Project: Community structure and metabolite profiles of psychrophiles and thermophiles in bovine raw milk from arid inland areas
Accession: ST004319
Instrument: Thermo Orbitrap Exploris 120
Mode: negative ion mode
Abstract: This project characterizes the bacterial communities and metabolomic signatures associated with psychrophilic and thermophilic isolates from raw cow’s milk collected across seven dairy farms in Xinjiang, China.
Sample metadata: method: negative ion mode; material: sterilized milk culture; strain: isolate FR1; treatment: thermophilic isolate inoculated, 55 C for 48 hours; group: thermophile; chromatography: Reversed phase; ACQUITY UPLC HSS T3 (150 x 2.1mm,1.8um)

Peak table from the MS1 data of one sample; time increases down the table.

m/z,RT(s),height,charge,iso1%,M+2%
300.1826,68,1.2e5,1,16,-
149.9891,68,1.1e5,-,-,-
285.1100,68,1.0e5,-,-,-
201.0233,68,9.6e4,-,-,-
156.9969,68,7.9e4,-,-,-
290.9977,68,7.8e4,-,-,-
222.0778,68,6.8e4,-,-,-
144.0671,68,6.3e4,-,-,-
167.9892,68,6.1e4,-,-,-
205.1087,68,5.8e4,-,-,-
189.0774,68,5.7e4,-,-,-
246.0001,68,5.7e4,-,-,-
263.0449,68,5.7e4,-,-,-
237.0809,68,5.5e4,1,23,-
395.0661,68,5.5e4,1,25,-
215.0931,68,5.2e4,-,-,-
136.8921,68,5.1e4,-,-,-
258.0083,68,5.1e4,-,-,-
235.1194,68,5.0e4,-,-,-
231.1244,68,4.6e4,-,-,-
213.1138,68,4.5e4,-,-,-
261.1351,68,4.4e4,-,-,-
381.1778,68,4.3e4,-,-,-
315.0014,68,4.2e4,-,-,-
281.0708,68,4.0e4,-,-,-
168.9970,68,4.0e4,-,-,-
202.1092,68,3.9e4,-,-,-
199.0981,68,3.9e4,-,-,-
171.0668,68,3.9e4,-,-,-
317.0920,68,3.9e4,-,-,-
257.1038,68,3.8e4,-,-,-
529.2519,68,3.8e4,-,-,-
135.0317,68,3.6e4,-,-,-
439.0921,68,3.5e4,-,-,-
255.0994,68,3.5e4,-,-,-
210.0778,68,3.4e4,-,-,-
245.1150,68,3.2e4,-,-,-
189.0310,68,3.2e4,-,-,-
213.0776,68,3.0e4,-,-,-
245.1038,68,2.9e4,-,-,-
876.3438,68,2.9e4,2,72,-
188.0722,68,2.9e4,-,-,-
269.1404,68,2.8e4,-,-,-
209.0457,68,2.7e4,-,-,-
271.1195,68,2.7e4,-,-,-
345.1311,68,2.7e4,-,-,-
252.0889,68,2.6e4,-,-,-
130.9990,68,2.6e4,-,-,-
257.0787,68,2.6e4,-,-,-
166.8972,68,2.5e4,-,-,-
184.0620,68,2.5e4,-,-,-
266.0902,68,2.5e4,-,-,-
273.1100,68,2.5e4,-,-,-
130.0878,69,1.7e5,1,8,-
100.9340,69,8.0e4,-,-,-
241.1200,69,7.5e4,1,14,-
265.9992,69,7.0e4,-,-,-
238.0495,69,5.6e4,-,-,-
394.9523,69,5.2e4,-,-,-
271.0657,69,4.9e4,-,-,-
185.0824,69,4.6e4,-,-,-
142.9813,69,4.4e4,-,-,-
351.0396,69,3.8e4,-,-,-
186.1141,69,3.7e4,-,-,-
279.0404,69,3.6e4,-,-,-
259.1195,69,3.3e4,-,-,-
203.1041,69,3.1e4,-,-,-
257.1402,69,3.0e4,-,-,-
280.0149,69,2.8e4,-,-,-
227.0934,69,2.7e4,-,-,-
101.0248,69,1.2e5,-,-,-
145.0511,69,6.4e4,-,-,-
400.1079,69,4.1e4,-,-,-
388.9394,69,3.2e4,-,-,-
191.0567,69,2.7e5,1,10,-
272.9716,69,7.7e4,1,15,-
573.2784,69,2.7e4,-,-,-
277.0605,70,1.3e5,1,14,31
206.0135,70,8.7e4,-,-,-
192.0670,70,3.3e4,-,-,-
287.0893,70,1.7e5,1,11,-
241.0837,70,1.6e5,1,13,-
182.0464,70,1.5e5,1,10,-
415.1369,70,4.9e4,1,19,-
304.0795,70,3.2e4,-,-,-
359.0197,70,2.9e4,-,-,-
122.0251,70,4.8e4,-,-,-
347.0115,70,4.3e4,-,-,-
322.9675,70,2.7e4,-,-,-
225.0176,71,1.7e5,1,8,-
114.9345,71,7.0e4,-,-,-
294.9543,71,4.1e4,-,-,-
172.9585,71,1.7e5,-,-,-
362.9418,71,3.8e4,1,27,-
201.1138,71,2.5e5,1,12,-
218.9640,71,3.9e4,-,-,-
199.0075,71,2.9e4,-,-,-
153.0198,71,2.5e4,-,-,-
169.0148,72,1.0e5,1,9,-
101.0248,72,1.1e5,-,-,-
164.0722,72,1.1e5,1,13,-
154.9479,72,2.8e4,-,-,-
231.0340,72,5.3e4,1,16,-
242.9443,72,3.0e4,-,-,-
172.0985,73,7.2e4,-,-,-
226.9666,73,6.3e4,-,-,-
273.0071,73,4.9e4,2,32,-
245.1402,73,7.0e4,1,13,-
215.1294,75,6.3e4,1,13,-
279.1457,76,3.5e4,-,-,-
383.1933,76,2.2e5,1,19,4
557.2834,76,9.8e4,1,28,9
111.0204,78,6.4e4,1,7,-
245.0132,78,2.8e4,-,-,-
164.0358,78,2.7e4,-,-,-
202.1091,79,9.0e4,-,-,-
111.0204,79,6.2e4,-,-,-
227.0933,79,3.0e4,-,-,-
200.9869,80,2.4e4,-,-,-
101.0248,81,1.1e5,-,-,-
117.9291,81,1.7e5,-,-,-
165.0563,82,3.9e4,-,-,-
194.8971,82,3.2e4,-,-,-
315.0015,82,3.1e4,-,-,-
367.1984,82,2.5e4,-,-,-
340.9804,83,9.7e4,1,16,-
107.0503,83,3.2e4,-,-,-
291.9929,83,2.5e4,-,-,-
192.0672,83,2.8e5,1,11,-
169.9867,83,2.1e5,2,15,-
202.1091,84,9.2e4,-,-,-
208.9352,84,5.4e4,-,-,-
270.8896,84,3.4e4,-,-,-
129.0561,84,1.1e5,-,-,-
197.9036,84,2.7e4,-,-,-
350.8614,84,5.1e4,-,-,-
107.0507,85,1.8e5,1,9,-
250.9661,85,1.1e5,1,13,-
114.9345,85,7.3e4,-,-,-
165.0198,85,7.1e4,1,12,-
196.9106,85,6.6e4,-,-,-
265.0213,85,2.8e4,-,-,-
196.9040,85,2.4e5,-,-,-
273.8839,85,1.1e5,-,-,-
101.0248,85,1.1e5,-,-,-
118.9273,85,4.7e4,-,-,-
273.8921,85,6.4e4,-,-,-
239.8721,85,6.3e4,-,-,-
340.7968,85,3.3e4,-,-,-
176.8954,85,3.0e4,-,-,-
338.7960,85,2.6e4,-,-,-
192.9121,86,2.3e5,-,-,-
240.8716,86,1.3e5,-,-,-
162.9788,86,1.1e5,2,17,-
234.8729,86,8.5e4,-,-,-
348.9466,86,8.3e4,1,17,9
242.8738,86,5.8e4,-,-,-
294.8320,86,2.6e4,-,-,-
238.8708,86,1.0e5,-,-,-
237.8719,86,9.3e4,-,-,-
274.8814,86,5.9e4,-,-,-
236.8711,86,5.7e4,-,-,-
344.9753,86,2.9e4,-,-,-
210.9324,86,2.7e4,-,-,-
111.0204,87,6.0e4,-,-,-
356.9248,88,3.3e4,-,-,-
243.0340,89,3.2e4,-,-,-
130.0878,90,6.2e4,-,-,-
112.9860,91,1.1e5,-,-,-
101.0248,92,1.1e5,-,-,-
405.1449,92,2.4e4,1,17,-
112.9861,93,1.0e5,-,-,-
111.0204,93,6.5e4,-,-,-
129.0561,93,9.9e4,-,-,-
337.7975,94,2.6e4,-,-,-
171.0127,95,4.8e4,1,9,-
101.0248,97,1.1e5,-,-,-
111.0204,97,5.8e4,-,-,-
325.0974,98,5.3e4,-,-,-
129.0562,98,9.3e4,-,-,-
216.8544,99,6.8e4,-,-,-
206.0828,99,3.4e4,-,-,-
427.2198,99,9.2e4,1,26,6
227.1296,101,3.5e4,1,18,-
112.9861,101,8.3e4,-,-,-
167.0355,102,3.0e4,-,-,-
178.0555,103,2.9e4,-,-,-
273.0071,103,6.1e4,-,-,-
129.0562,104,8.9e4,-,-,-
171.0127,105,1.9e5,1,9,-
114.9345,105,6.0e4,-,-,-
100.9340,106,4.0e4,-,-,-
312.0142,107,3.4e4,-,-,-
101.0248,107,1.1e5,-,-,-
111.0204,107,5.5e4,-,-,-
101.0248,109,9.5e4,-,-,-
128.0358,110,4.0e4,-,-,-
601.3101,112,4.1e4,-,-,-
112.9863,115,5.6e4,-,-,-
112.9861,117,5.8e4,-,-,-
